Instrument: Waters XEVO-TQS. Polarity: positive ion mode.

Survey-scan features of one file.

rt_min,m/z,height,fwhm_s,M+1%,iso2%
1.41,149.228,5.8e7,6,-,-
1.41,148.844,5.8e7,6,-,-
1.41,454.270,5.5e7,6,-,-
1.41,148.780,5.5e7,6,-,-
1.41,609.625,5.5e7,10,-,-
1.41,610.329,5.4e7,10,-,-
1.41,148.716,5.2e7,19,-,-
1.41,149.292,5.1e7,6,-,-
1.41,148.588,4.9e7,6,-,-
1.41,684.835,4.8e7,10,-,-
1.41,610.841,4.6e7,10,-,-
1.41,609.561,4.4e7,10,-,-
1.41,148.524,4.1e7,18,-,-
1.41,454.398,4.0e7,6,-,-
1.41,685.411,3.3e7,9,-,-
1.41,612.185,3.3e7,8,-,-
1.41,759.083,3.2e7,8,-,-
1.41,758.635,3.1e7,9,-,-
1.41,685.475,3.1e7,9,-,-
1.41,758.443,3.0e7,8,-,-
1.41,611.609,3.0e7,8,-,-
1.41,686.307,3.0e7,7,-,-
1.41,611.353,2.9e7,8,-,-
1.41,759.851,2.8e7,8,-,-
1.41,611.417,2.8e7,7,-,-
1.41,612.249,2.8e7,9,-,-
1.41,759.723,2.5e7,7,-,-
1.43,452.542,1.1e8,7,-,-
1.43,453.502,9.7e7,7,-,-
1.43,453.566,7.8e7,7,-,-
1.43,415.094,7.7e7,6,-,-
1.43,610.009,7.6e7,10,-,-
1.43,415.030,7.1e7,7,-,-
1.43,414.902,6.9e7,7,-,-
1.43,414.838,6.6e7,6,-,-
1.43,415.222,6.4e7,6,-,-
1.43,414.774,6.3e7,6,-,-
1.43,454.206,5.9e7,6,-,-
1.43,414.710,5.8e7,6,-,-
1.43,415.414,5.3e7,6,-,-
1.43,452.478,5.1e7,15,-,-
1.43,454.334,5.1e7,6,-,-
1.43,414.646,5.0e7,6,-,-
1.43,415.478,4.1e7,6,-,-
1.43,759.787,2.8e7,8,-,-
1.43,611.481,2.6e7,8,-,-
1.43,757.547,2.5e7,8,-,-
1.47,487.749,3.1e7,45,-,-
1.50,240.330,4.1e7,11,-,-
1.50,240.074,4.0e7,11,-,-
1.50,240.202,3.9e7,10,-,-
1.50,240.394,3.9e7,10,-,-
1.50,240.266,3.6e7,66,-,-
1.50,240.458,3.4e7,10,-,-
1.50,239.946,3.3e7,10,-,-
1.50,239.818,3.0e7,9,-,-
1.50,240.522,2.9e7,10,-,-
1.50,388.400,2.7e7,8,-,-
1.50,459.839,2.5e7,6,-,-
1.50,346.278,2.3e7,9,-,-
1.50,387.888,2.1e7,7,-,-
1.50,346.470,2.1e7,7,-,-
1.50,346.022,2.1e7,8,-,-
1.50,326.369,2.0e7,8,-,-
1.50,346.406,2.0e7,8,-,-
1.50,346.086,1.9e7,8,-,-
1.52,240.138,4.0e7,46,-,-
1.52,240.010,3.6e7,25,-,-
1.52,305.692,3.0e7,11,-,-
1.52,388.528,2.9e7,9,-,-
1.52,388.272,2.8e7,9,-,-
1.52,388.336,2.8e7,9,-,-
1.52,388.080,2.8e7,9,-,-
1.52,388.208,2.7e7,9,-,-
1.52,334.756,2.6e7,9,-,-
1.52,388.144,2.6e7,11,-,-
1.52,388.464,2.6e7,9,-,-
1.52,388.016,2.4e7,9,-,-
1.52,388.592,2.4e7,7,-,-
1.52,387.952,2.3e7,8,-,-
1.52,239.754,2.2e7,8,-,-
1.52,326.241,2.1e7,7,-,-
1.52,326.305,2.1e7,8,-,-
1.52,325.985,1.9e7,6,-,-
1.52,334.820,1.8e7,6,-,-
1.52,268.242,1.8e7,5,-,-
1.52,345.894,1.7e7,5,-,-
1.52,268.178,1.7e7,6,-,-
1.54,303.644,3.6e7,11,-,-
1.54,239.882,3.2e7,10,-,-
1.54,362.730,2.7e7,8,-,-
1.54,305.756,2.2e7,9,-,-
1.54,326.177,2.2e7,7,-,-
1.54,454.974,1.7e7,8,-,-
1.56,454.846,1.7e7,6,-,-
1.56,455.230,1.7e7,6,-,-
1.58,149.356,2.0e7,9,-,-
1.58,454.526,1.9e7,6,-,-
1.60,455.102,1.8e7,7,-,-
1.60,454.654,1.8e7,6,-,-
1.60,454.718,1.6e7,6,-,-
1.68,288.792,2.4e7,8,-,-
1.68,289.304,2.2e7,7,-,-
1.69,289.048,2.6e7,13,-,-
1.69,289.112,2.6e7,8,-,-
1.69,288.920,2.5e7,14,-,-
1.69,288.984,2.4e7,13,-,-
1.69,289.240,2.3e7,13,-,-
1.69,288.856,2.3e7,13,-,-
1.71,288.728,2.3e7,6,-,-
1.71,288.664,1.9e7,6,-,-
1.83,736.809,3.5e7,13,-,-
1.83,779.053,2.3e7,16,-,-
1.83,779.117,2.1e7,9,-,-
1.85,737.897,2.6e7,8,-,-
1.85,833.650,2.4e7,35,-,-
1.85,737.961,2.4e7,6,-,-
1.85,778.925,2.3e7,22,-,-
1.85,778.797,2.0e7,21,-,-
1.87,737.129,4.0e7,11,-,-
1.87,737.193,3.8e7,11,-,-
1.87,736.680,3.5e7,10,-,-
1.87,736.745,3.4e7,14,-,-
1.87,736.617,3.0e7,9,-,-
1.87,737.257,3.0e7,10,-,-
1.87,737.321,2.9e7,8,-,-
1.87,832.754,2.8e7,47,-,-
1.87,833.266,2.5e7,37,-,-
1.87,738.153,2.5e7,5,-,-
1.87,736.553,2.5e7,9,-,-
1.87,834.034,2.4e7,39,-,-
1.87,833.586,2.4e7,37,-,-
1.87,737.769,2.4e7,7,-,-
1.87,737.705,2.3e7,6,-,-
1.87,738.089,2.2e7,7,-,-
1.87,737.449,2.1e7,8,-,-
1.87,737.513,2.1e7,7,-,-
1.87,778.861,2.1e7,22,-,-
1.87,778.733,1.9e7,19,-,-
1.89,737.065,4.3e7,11,-,-
1.89,737.001,4.3e7,15,-,-
1.89,736.937,4.1e7,10,-,-
1.89,751.018,4.0e7,18,-,-
1.89,750.954,3.9e7,22,-,-
1.89,736.873,3.8e7,11,-,-
1.89,751.210,3.6e7,13,-,-
1.89,751.082,3.5e7,16,-,-
1.89,750.826,3.4e7,16,-,-
1.89,750.890,3.4e7,19,-,-
1.89,750.698,3.4e7,11,-,-
1.89,751.146,3.4e7,18,-,-
1.89,750.762,3.3e7,13,-,-
1.89,751.274,2.8e7,10,-,-
1.89,832.242,2.8e7,47,-,-
1.89,750.634,2.8e7,11,-,-
1.89,750.570,2.8e7,9,-,-
1.89,737.833,2.7e7,7,-,-
1.89,832.626,2.6e7,47,-,-
1.89,737.385,2.6e7,9,-,-
1.89,757.483,2.5e7,40,-,-
1.89,751.402,2.4e7,9,-,-
1.89,778.989,2.3e7,21,-,-
1.89,760.427,1.9e7,13,-,-
1.90,833.522,2.3e7,15,-,-
1.92,832.306,2.7e7,55,-,-
1.96,232.711,5.1e7,14,-,-
1.96,232.647,5.0e7,14,-,-
1.96,536.141,2.3e7,7,-,-
1.96,686.627,2.2e7,15,-,-
1.96,584.981,2.0e7,6,-,-
1.98,233.160,6.4e7,14,-,-
1.98,232.903,6.3e7,13,-,-
1.98,233.031,6.3e7,13,-,-
1.98,232.967,6.2e7,14,-,-
1.98,232.839,6.1e7,14,-,-
1.98,233.096,6.0e7,14,-,-
1.98,233.224,5.8e7,13,-,-
1.98,232.775,5.7e7,13,-,-
1.98,233.288,5.3e7,13,-,-
1.98,233.352,4.2e7,11,-,-
1.98,232.583,3.4e7,11,-,-
1.98,233.416,2.9e7,7,-,-
1.98,832.562,2.6e7,43,-,-
1.98,137.192,2.4e7,9,-,-
1.98,137.128,2.4e7,8,-,-
2.00,831.602,2.7e7,40,-,-
2.00,136.808,2.3e7,6,-,-
2.00,686.563,2.1e7,35,-,-
2.02,136.936,2.6e7,10,-,-
2.02,612.377,2.4e7,25,-,-
2.02,686.691,2.0e7,7,-,-
2.04,137.256,2.1e7,7,-,-
2.04,276.884,2.0e7,6,-,-
2.06,694.628,2.8e7,41,-,-
2.06,694.692,2.6e7,31,-,-
2.06,137.064,2.5e7,11,-,-
2.06,136.872,2.4e7,13,-,-
2.06,694.756,2.4e7,32,-,-
2.06,137.000,2.4e7,13,-,-
2.08,694.500,3.8e7,93,-,-
